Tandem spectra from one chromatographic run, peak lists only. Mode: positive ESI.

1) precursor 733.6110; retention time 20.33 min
over 30%	184.0733
5 to 30%	185.0769, 186.0776

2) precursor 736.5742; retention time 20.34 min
over 30%	184.0732
5 to 30%	185.0769, 186.0775
up to 5%	124.9997

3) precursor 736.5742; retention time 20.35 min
over 30%	183.9803
5 to 30%	184.9841, 185.9942

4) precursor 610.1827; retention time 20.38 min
over 30%	221.0843, 285.0096, 355.0697
5 to 30%	147.0656, 149.0448, 239.0950, 266.9988, 281.0511, 299.0617, 326.9656, 344.9763, 400.9841, 415.0366, 418.9948

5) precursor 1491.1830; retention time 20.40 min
over 30%	731.5717, 732.5776, 760.5458, 761.5450, 943.6643, 944.6102
5 to 30%	774.5623, 775.5568, 942.9569
up to 5%	714.5399, 745.5698, 746.5664, 864.6593, 1432.9900

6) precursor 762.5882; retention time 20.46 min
over 30%	184.0378
5 to 30%	185.0448, 186.0428

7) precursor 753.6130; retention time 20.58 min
over 30%	183.9805, 694.3937
5 to 30%	612.4617

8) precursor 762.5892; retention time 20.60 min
over 30%	184.0165
5 to 30%	185.0002, 186.0086, 378.2484
up to 5%	385.2297, 744.5511

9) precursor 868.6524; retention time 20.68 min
over 30%	146.9817, 600.5054, 625.5115, 724.4968, 749.5055, 783.5721
5 to 30%	264.1825, 465.4205, 504.3458, 526.3261, 578.5247, 599.5037, 667.8834, 713.2480

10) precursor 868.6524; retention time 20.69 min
over 30%	783.4929, 810.5675
5 to 30%	808.5264, 809.5615
up to 5%	504.4280, 526.3311, 685.5305, 819.3055, 826.0268, 832.6492, 850.7803, 851.6702

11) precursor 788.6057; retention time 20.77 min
over 30%	184.0733
5 to 30%	185.0769, 186.0777
up to 5%	124.9998

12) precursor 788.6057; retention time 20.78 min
over 30%	183.9454
5 to 30%	184.9236, 185.9589
up to 5%	729.4459, 770.5738, 771.4683

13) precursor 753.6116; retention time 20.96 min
over 30%	183.9572
5 to 30%	694.4480

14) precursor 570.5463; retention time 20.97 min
over 30%	272.2952, 570.5381
5 to 30%	134.9864, 225.1879, 254.2808, 271.2965, 328.3205, 371.2365, 496.4968, 552.5349, 553.4395
up to 5%	123.0764, 149.1204, 273.2139

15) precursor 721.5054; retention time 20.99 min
over 30%	184.0732
5 to 30%	185.0766, 264.2667
up to 5%	169.1340, 192.2435, 205.1423, 225.0310, 239.0002, 270.1159, 428.1653, 538.5691, 568.6609, 680.3480, 688.5443

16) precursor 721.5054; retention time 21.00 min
over 30%	184.0658, 538.6698, 661.6143, 662.5045
5 to 30%	185.1072, 537.6389, 579.5853, 609.1834, 631.5688, 660.9479, 663.8470, 703.8542, 704.6753
up to 5%	264.2350

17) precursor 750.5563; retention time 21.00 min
over 30%	625.4600, 663.3591, 750.5570
5 to 30%	364.2095, 387.3445, 496.4014, 626.4807, 718.6292, 732.6883
up to 5%	392.3504, 607.4402, 609.4977, 651.6104, 664.2693

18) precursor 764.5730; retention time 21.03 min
over 30%	459.2960, 479.1409, 623.6130, 746.5214, 747.5235
5 to 30%	184.0028, 185.1754, 343.2331, 460.3179, 480.1915, 498.2654, 663.5212, 717.6639, 729.6509

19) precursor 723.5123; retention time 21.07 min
over 30%	663.3930, 664.4094
5 to 30%	599.4345, 625.4506, 687.5079, 705.4913, 723.5178
up to 5%	161.9838, 500.7966, 603.5101, 608.3920, 649.6021, 704.5948, 706.4276

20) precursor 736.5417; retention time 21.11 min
over 30%	184.0730
5 to 30%	185.0769, 186.0777, 262.2527, 551.3273
up to 5%	124.9994, 267.2912, 495.2506, 596.8004, 602.6165, 607.3939, 727.2150

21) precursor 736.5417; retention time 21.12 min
over 30%	184.0125, 262.2585, 556.4881, 663.3724, 701.5500, 719.5077
5 to 30%	185.1424, 186.1029, 574.5463, 693.5268, 717.9088, 718.7715, 720.6876, 736.5423

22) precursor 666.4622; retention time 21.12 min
over 30%	496.2685, 497.2721, 498.2753, 553.3354, 554.3383, 610.4012
5 to 30%	440.2056, 441.2100, 442.2124, 552.3302, 609.3954
up to 5%	495.2677, 666.4641

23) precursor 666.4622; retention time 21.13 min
over 30%	609.5595, 610.3885
5 to 30%	553.3369, 554.3138
up to 5%	552.2779, 608.6343, 611.0695

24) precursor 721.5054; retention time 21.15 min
over 30%	183.9991, 185.9139, 198.0359, 212.0462, 255.1645, 269.1214, 283.2656, 475.2452, 637.0218, 661.4296
5 to 30%	180.1646, 237.0830, 270.1974, 522.5882

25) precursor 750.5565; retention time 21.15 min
over 30%	184.0732
5 to 30%	185.0765, 186.0788, 551.3051
up to 5%	100.9701, 112.9839, 238.8062, 296.8427, 351.0307, 375.4173, 383.1193, 518.6290, 524.6296, 589.9422

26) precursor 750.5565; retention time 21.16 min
over 30%	183.9780, 663.4371
5 to 30%	184.9874, 186.0901, 413.0181, 496.3829, 607.3545, 626.5333, 691.5379, 707.4728, 731.5831
up to 5%	603.7159, 650.2689, 732.5345

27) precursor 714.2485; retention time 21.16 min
over 30%	237.0364
5 to 30%	207.0012, 311.0647, 355.0174, 371.0450, 385.0775, 445.0367, 459.1154
up to 5%	223.0279, 429.0104, 533.0605, 607.1863

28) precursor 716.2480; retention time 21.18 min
over 30%	237.0794, 239.0758
5 to 30%	238.0800
up to 5%	221.0844, 311.0976, 312.0992, 313.0946

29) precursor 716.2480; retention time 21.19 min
over 30%	236.9814, 238.0090, 238.9977
5 to 30%	207.0608, 311.0798, 313.0553, 354.9760, 371.0303, 373.0132, 387.0551, 447.0359, 461.0214
up to 5%	312.0536, 609.0486

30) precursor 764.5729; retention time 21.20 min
over 30%	102.1276
5 to 30%	184.0738
up to 5%	185.0773, 387.2949

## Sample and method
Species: Homo sapiens
MS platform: LTQ Velos ETD
Sample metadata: clinical group: undiagnosed disease patient or family member; material: cerebrospinal fluid; method: lipidomics LC-MS/MS positive mode
Project: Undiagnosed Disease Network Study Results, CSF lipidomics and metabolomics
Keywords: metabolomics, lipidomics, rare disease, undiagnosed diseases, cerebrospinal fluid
